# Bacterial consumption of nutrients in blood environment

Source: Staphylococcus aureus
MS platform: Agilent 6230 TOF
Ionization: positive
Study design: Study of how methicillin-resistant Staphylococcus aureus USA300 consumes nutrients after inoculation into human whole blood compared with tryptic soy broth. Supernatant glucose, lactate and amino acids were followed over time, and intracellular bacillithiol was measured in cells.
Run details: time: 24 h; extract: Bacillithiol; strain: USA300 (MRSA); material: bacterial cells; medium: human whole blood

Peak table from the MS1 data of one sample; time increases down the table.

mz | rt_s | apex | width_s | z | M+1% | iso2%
241.093 | 1214 | 3.6e4 | 62 | - | - | -
310.195 | 1214 | 1.2e4 | 8 | - | - | -
172.088 | 1214 | 1.1e4 | 107 | - | - | -
233.078 | 1215 | 1.7e4 | 26 | - | - | -
192.069 | 1215 | 1.3e4 | 8 | - | - | -
329.155 | 1215 | 8.3e3 | 17 | - | - | -
280.177 | 1216 | 1.4e4 | 11 | - | - | -
192.065 | 1216 | 1.4e4 | 16 | - | - | -
266.109 | 1216 | 8.8e3 | 8 | - | - | -
229.055 | 1217 | 1.8e4 | 41 | - | - | -
112.553 | 1217 | 1.6e4 | 76 | - | - | -
248.086 | 1217 | 1.4e4 | 50 | - | - | -
313.159 | 1217 | 1.1e4 | 89 | - | - | -
212.105 | 1217 | 8.9e3 | 5 | - | - | -
246.066 | 1218 | 2.3e4 | 25 | - | - | -
278.204 | 1219 | 1.9e4 | 11 | - | - | -
322.186 | 1219 | 1.6e4 | 25 | - | - | -
246.123 | 1219 | 1.5e4 | 6 | - | - | -
297.147 | 1219 | 1.2e4 | 12 | - | - | -
195.097 | 1220 | 3.9e4 | 13 | - | - | -
263.092 | 1220 | 2.2e4 | 186 | - | - | -
200.028 | 1220 | 1.7e4 | 12 | - | - | -
215.115 | 1221 | 2.6e4 | 170 | - | - | -
279.120 | 1221 | 1.4e4 | 8 | - | - | -
254.113 | 1221 | 1.0e4 | 15 | - | - | -
268.125 | 1222 | 1.0e4 | 201 | - | - | -
315.024 | 1223 | 1.0e4 | 8 | - | - | -
296.157 | 1223 | 9.4e3 | 45 | - | - | -
252.990 | 1223 | 9.1e3 | 19 | - | - | -
352.955 | 1224 | 1.0e4 | 75 | - | - | -
233.079 | 1225 | 1.7e4 | 9 | - | - | -
246.122 | 1225 | 1.4e4 | 12 | - | - | -
291.107 | 1225 | 1.1e4 | 24 | - | - | -
200.053 | 1226 | 1.5e4 | 9 | - | - | -
262.098 | 1226 | 1.4e4 | 20 | - | - | -
321.027 | 1226 | 8.8e3 | 64 | - | - | -
147.004 | 1226 | 7.9e3 | 10 | - | - | -
280.172 | 1227 | 1.3e4 | 25 | - | - | -
175.043 | 1227 | 9.0e3 | 19 | - | - | -
325.151 | 1227 | 7.9e3 | 19 | - | - | -
279.691 | 1229 | 1.8e4 | 300 | - | - | -
302.972 | 1229 | 1.1e4 | 106 | - | - | -
232.107 | 1230 | 1.7e4 | 90 | - | - | -
205.056 | 1230 | 1.7e4 | 13 | - | - | -
192.062 | 1230 | 1.3e4 | 6 | - | - | -
312.154 | 1230 | 8.8e3 | 10 | - | - | -
104.060 | 1230 | 8.1e3 | 8 | - | - | -
199.085 | 1232 | 1.1e4 | 10 | - | - | -
313.156 | 1232 | 1.0e4 | 6 | - | - | -
210.101 | 1233 | 2.4e4 | 24 | - | - | -
115.079 | 1233 | 1.4e4 | 12 | - | - | -
278.142 | 1233 | 1.0e4 | 9 | - | - | -
266.108 | 1233 | 8.9e3 | 15 | - | - | -
223.102 | 1234 | 2.2e4 | 31 | - | - | -
234.114 | 1234 | 1.4e4 | 28 | - | - | -
154.071 | 1234 | 8.8e3 | 108 | - | - | -
147.003 | 1234 | 8.4e3 | 17 | - | - | -
369.064 | 1234 | 8.0e3 | 62 | - | - | -
279.118 | 1235 | 1.4e4 | 19 | - | - | -
323.160 | 1235 | 8.5e3 | 8 | - | - | -
293.132 | 1236 | 2.6e4 | 47 | - | - | -
280.176 | 1236 | 1.4e4 | 8 | - | - | -
296.159 | 1239 | 9.3e3 | 19 | - | - | -
269.117 | 1240 | 5.6e4 | 16 | - | - | -
113.046 | 1240 | 1.2e4 | 56 | - | - | -
313.161 | 1240 | 1.1e4 | 9 | - | - | -
212.102 | 1240 | 1.0e4 | 29 | - | - | -
115.550 | 1240 | 7.9e3 | 41 | - | - | -
182.100 | 1241 | 2.2e4 | 8 | - | - | -
200.025 | 1241 | 1.7e4 | 23 | - | - | -
112.552 | 1241 | 1.6e4 | 69 | - | - | -
235.101 | 1241 | 1.5e4 | 12 | - | - | -
327.135 | 1242 | 1.5e4 | 24 | - | - | -
277.127 | 1243 | 1.2e4 | 38 | - | - | -
236.117 | 1243 | 1.0e4 | 9 | - | - | -
322.185 | 1244 | 1.6e4 | 11 | - | - | -
92.067 | 1244 | 1.5e4 | 53 | - | - | -
297.148 | 1244 | 1.2e4 | 10 | - | - | -
273.087 | 1244 | 1.0e4 | 10 | - | - | -
254.119 | 1244 | 9.9e3 | 5 | - | - | -
113.047 | 1246 | 1.1e4 | 13 | - | - | -
121.554 | 1246 | 8.3e3 | 20 | - | - | -
159.009 | 1248 | 2.0e4 | 18 | - | - | -
262.099 | 1249 | 1.4e4 | 28 | - | - | -
281.131 | 1249 | 1.3e4 | 42 | - | - | -
104.059 | 1249 | 8.5e3 | 23 | - | - | -
170.074 | 1250 | 1.5e4 | 162 | - | - | -
256.115 | 1251 | 8.4e3 | 12 | - | - | -
279.122 | 1253 | 1.4e4 | 8 | - | - | -
280.175 | 1253 | 1.4e4 | 27 | - | - | -
270.114 | 1253 | 1.3e4 | 22 | - | - | -
147.002 | 1253 | 8.6e3 | 121 | - | - | -
224.105 | 1253 | 8.5e3 | 47 | - | - | -
362.979 | 1254 | 8.4e3 | 23 | - | - | -
246.122 | 1257 | 1.5e4 | 17 | - | - | -
216.086 | 1257 | 9.8e3 | 9 | - | - | -
337.055 | 1258 | 1.3e4 | 116 | - | - | -
205.059 | 1259 | 1.8e4 | 137 | - | - | -
307.117 | 1259 | 1.6e4 | 19 | - | - | -
235.104 | 1259 | 1.5e4 | 64 | - | - | -
